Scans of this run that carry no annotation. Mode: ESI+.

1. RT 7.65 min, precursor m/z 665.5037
strong (>30%): 496.265 497.270 553.332 609.393
medium (5-30%): 384.148 439.200 440.207 441.210 495.268 552.329 608.392
weak (<5%): 383.148 385.140 551.340

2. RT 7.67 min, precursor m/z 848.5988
strong (>30%): 707.595 790.628
medium (5-30%): 184.072

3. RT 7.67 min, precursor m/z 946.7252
strong (>30%): 604.599 928.699 946.714
medium (5-30%): 264.268 586.590 622.607
weak (<5%): 236.235 282.276 766.650 784.656

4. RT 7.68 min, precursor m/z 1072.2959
strong (>30%): 1072.306
medium (5-30%): 341.020 355.070 371.100 429.090 445.115 1037.266
weak (<5%): 221.086 265.019 267.003 281.052 415.040 503.108 519.117 519.137 519.164 577.143 664.464 665.465 681.492 815.193 1037.201 1037.238 1037.317

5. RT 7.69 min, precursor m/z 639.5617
strong (>30%): 340.290 604.525 639.566
medium (5-30%): 337.279 338.277 339.284 341.294 342.297 602.516 603.524 622.540
weak (<5%): 313.264 367.310

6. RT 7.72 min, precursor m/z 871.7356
strong (>30%): 813.681
medium (5-30%): 184.073 871.732

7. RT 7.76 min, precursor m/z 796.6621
strong (>30%): 616.604 655.564 778.650
medium (5-30%): 184.073 250.252 262.254 598.588 737.536
weak (<5%): 185.077 264.268 369.340 586.586 591.540 607.382 613.513 634.606 737.510 779.628

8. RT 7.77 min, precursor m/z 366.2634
strong (>30%): 88.114
medium (5-30%): 366.266
weak (<5%): 88.079 283.174 321.300

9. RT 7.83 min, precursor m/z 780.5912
strong (>30%): 780.583
medium (5-30%): 361.273 420.323 639.566
weak (<5%): 184.069 203.177 269.226 322.348 335.330 484.280 597.487 721.479 762.575 778.122

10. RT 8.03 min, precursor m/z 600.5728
strong (>30%): 313.274 327.290 565.518
medium (5-30%): 583.529
weak (<5%): 299.260 341.303

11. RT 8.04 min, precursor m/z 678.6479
strong (>30%): 678.648
medium (5-30%): 59.064 197.079 377.291 602.582 643.546 660.640 661.511 661.570
weak (<5%): 177.113 184.075 198.082 232.102 236.238 285.261 291.229 304.265 339.287 339.301 340.279 340.300 340.328 341.298 341.312 378.306 379.305 393.317 535.313 580.528 602.551 605.457 642.614 643.579 661.449 663.445 676.494

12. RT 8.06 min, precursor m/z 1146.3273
strong (>30%): 1146.317
medium (5-30%): 355.070 371.097 429.091 445.119 1111.300
weak (<5%): 221.085 223.061 266.998 281.052 341.017 415.028 503.101 503.129 519.139 651.127 815.210 835.144 889.248 1111.264 1128.856

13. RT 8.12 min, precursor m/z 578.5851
strong (>30%): 578.582
medium (5-30%): 266.283 284.293 312.323 560.571
weak (<5%): 121.104 237.229 239.235 268.302 313.269 314.273 341.293 561.535 561.552

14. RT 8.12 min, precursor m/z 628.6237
strong (>30%): 262.253 593.539
medium (5-30%): 250.252 264.268 280.262 327.289 328.293 329.295 339.290 340.291 341.295 610.592 611.551
weak (<5%): 591.528 592.536 598.597 626.599

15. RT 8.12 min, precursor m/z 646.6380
strong (>30%): 262.253 628.599
medium (5-30%): 264.267 280.263 610.590
weak (<5%): 250.251 598.591

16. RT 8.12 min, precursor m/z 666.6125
strong (>30%): 340.291 366.307 631.554
medium (5-30%): 339.286 341.295 365.304 367.309 649.564
weak (<5%): 629.546 630.549 648.625

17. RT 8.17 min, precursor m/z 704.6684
strong (>30%): 704.665
medium (5-30%): 59.063 184.071 629.537
weak (<5%): 185.078 306.236 338.290 339.279 339.294 365.307 439.297 563.512 598.592 628.596 628.616 628.639 629.558 629.571 646.608 646.628 687.602

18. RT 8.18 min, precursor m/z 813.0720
strong (>30%): 184.075 632.632 650.641
medium (5-30%): 264.263 627.540 651.657 794.702
weak (<5%): 265.273 266.279 300.295 607.564 628.551 632.673 794.661 813.070

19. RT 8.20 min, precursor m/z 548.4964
strong (>30%): 419.353 475.414
medium (5-30%): 107.050 149.060 167.071 205.127 531.395 531.478
weak (<5%): 163.109 219.173 419.401

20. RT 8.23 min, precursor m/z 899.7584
strong (>30%): 839.686 841.712
medium (5-30%): 184.075 517.358 714.637 780.606 837.666 840.585
weak (<5%): 186.079 302.138 577.509 600.483 713.655 714.649 779.601 792.529 812.635 816.703 816.746 838.684 838.712 839.542 839.763 840.644 841.628 864.670 882.596

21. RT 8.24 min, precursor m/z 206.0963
strong (>30%): 149.021 150.027
medium (5-30%): 105.000 119.032 129.961 164.966 170.972 171.068 171.099 171.110 189.109 189.128
weak (<5%): 116.050 164.953

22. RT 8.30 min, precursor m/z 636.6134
strong (>30%): 618.607
medium (5-30%): 250.254 251.254 252.263 313.272 337.274 339.286 600.598 601.524 618.560 619.528
weak (<5%): 262.251 264.264 269.270 298.303 340.298 341.305 354.307 363.294 365.308 619.550

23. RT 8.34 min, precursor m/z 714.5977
strong (>30%): 679.565 714.593
medium (5-30%): 365.307 367.323 391.320 697.580
weak (<5%): 145.097 161.138 229.200 271.245 289.253 313.243 313.259 315.277 321.256 339.272 339.286 341.294 341.314 351.312 363.295 369.306 387.281 387.294 389.305 393.330 397.313 413.298 415.317 441.291 441.322 441.353 573.488 697.414 697.635

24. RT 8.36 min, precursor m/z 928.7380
strong (>30%): 870.689 928.739
medium (5-30%): 184.074 629.549
weak (<5%): 603.534

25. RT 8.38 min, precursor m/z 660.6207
strong (>30%): 642.615 660.626
medium (5-30%): 262.253 276.268 624.606
weak (<5%): 264.268 294.279 612.607

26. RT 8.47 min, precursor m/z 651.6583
strong (>30%): 633.627
medium (5-30%): 264.268 265.272 266.275 615.615 631.619
weak (<5%): 267.280 283.281 603.616 632.619

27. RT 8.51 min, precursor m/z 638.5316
strong (>30%): 339.289 603.534
medium (5-30%): 621.549
weak (<5%): 265.251 341.302 621.308

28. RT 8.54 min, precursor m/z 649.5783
strong (>30%): 631.617
medium (5-30%): 262.253 263.257 264.268 265.272 613.607
weak (<5%): 280.262 339.289 367.321 601.610 630.619

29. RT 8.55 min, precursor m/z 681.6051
strong (>30%): 664.456
medium (5-30%): 381.301 382.302 409.331 410.335 495.263 496.271 552.329 576.504 608.394
weak (<5%): 383.314 384.317 440.205 551.331 575.502 607.388 663.571

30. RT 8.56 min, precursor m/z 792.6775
strong (>30%): 493.389 792.668
medium (5-30%): 603.535 651.532 734.557
weak (<5%): 88.114 129.102 184.069 339.283 467.368 491.377 495.413 519.414 519.437 521.415 522.464 535.459 547.470 577.502 579.536 607.537 607.570 629.543 641.536 672.563 732.594 733.518 734.589 749.510 757.593 757.624 774.570 775.546 775.639 775.669 775.721

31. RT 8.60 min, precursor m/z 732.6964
strong (>30%): 184.072 732.690
medium (5-30%): 59.064 672.623
weak (<5%): 369.354 423.367 591.536 613.586 631.612 631.636 633.631 656.638 715.521 715.607 730.224

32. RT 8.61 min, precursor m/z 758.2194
strong (>30%): 758.218
medium (5-30%): 184.074 281.051 341.018 429.087 503.104
weak (<5%): 147.066 207.027 221.085 248.995 295.101 355.070 400.980 415.038 475.006 698.567 741.180

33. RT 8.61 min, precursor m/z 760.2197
strong (>30%): 184.073 760.218
medium (5-30%): 281.052 417.038 431.084 505.095
weak (<5%): 282.055 313.274 341.013 430.342 504.098 575.498

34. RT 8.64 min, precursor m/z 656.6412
strong (>30%): 656.638
medium (5-30%): 262.251 439.375 621.565
weak (<5%): 264.271 280.261 290.285 292.305 308.294 328.290 339.283 340.298 341.300 342.304 355.319 356.322 357.322 369.328 411.347 467.411 591.376 620.570 621.402 626.614 638.621 639.582 654.561

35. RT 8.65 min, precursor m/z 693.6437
strong (>30%): 658.583
medium (5-30%): 394.339 676.594
weak (<5%): 339.288 340.290 365.303 366.307 367.320 368.323 393.335 657.579

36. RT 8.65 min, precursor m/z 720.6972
strong (>30%): 720.691
medium (5-30%): 59.064 423.364 703.615
weak (<5%): 88.115 133.104 149.131 177.161 184.073 189.167 201.165 217.192 245.194 259.228 299.232 313.251 337.281 339.293 340.291 341.284 411.352 419.341 419.361 421.353 425.383 579.506 579.533 605.547 632.618 644.610 644.633 662.628 662.639 685.598 697.613 718.369

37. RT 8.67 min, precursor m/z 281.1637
strong (>30%): 149.024 150.026 151.028
medium (5-30%): 206.090 207.092 281.167
weak (<5%): 121.031 122.033 123.033 205.089

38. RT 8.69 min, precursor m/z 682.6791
strong (>30%): 665.455 682.677
medium (5-30%): 497.270 553.337 609.398 619.622 647.584 665.587
weak (<5%): 59.064 265.268 340.292 341.299 381.305 381.336 382.329 383.316 383.336 399.325 409.326 496.268 552.339 553.364 577.515 608.393 637.637 664.464

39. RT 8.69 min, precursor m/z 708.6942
strong (>30%): 708.694
medium (5-30%): 59.064
weak (<5%): 264.269 407.314 409.324 410.335 411.336 429.249 430.239 495.265 551.325 593.522 602.512 603.525 607.385 631.606 632.637 645.625 645.651 649.633 650.642 663.412 663.449 663.641 663.663 673.609 691.571

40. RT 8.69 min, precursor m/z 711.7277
strong (>30%): 383.332 711.720
medium (5-30%): 59.061 88.112 409.319 429.298 431.323 554.331 620.622 623.493 624.623
weak (<5%): 652.630 666.469 693.560

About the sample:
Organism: Homo sapiens
Dose: 200 uM
Medium: delipidated serum DMEM
Time: 24 hours
Material: cells
Strain: HuH-7_Lok
Treatment: BSA-oleic acid
Genotype: scrambled control
Method: positive mode QTOF
Study: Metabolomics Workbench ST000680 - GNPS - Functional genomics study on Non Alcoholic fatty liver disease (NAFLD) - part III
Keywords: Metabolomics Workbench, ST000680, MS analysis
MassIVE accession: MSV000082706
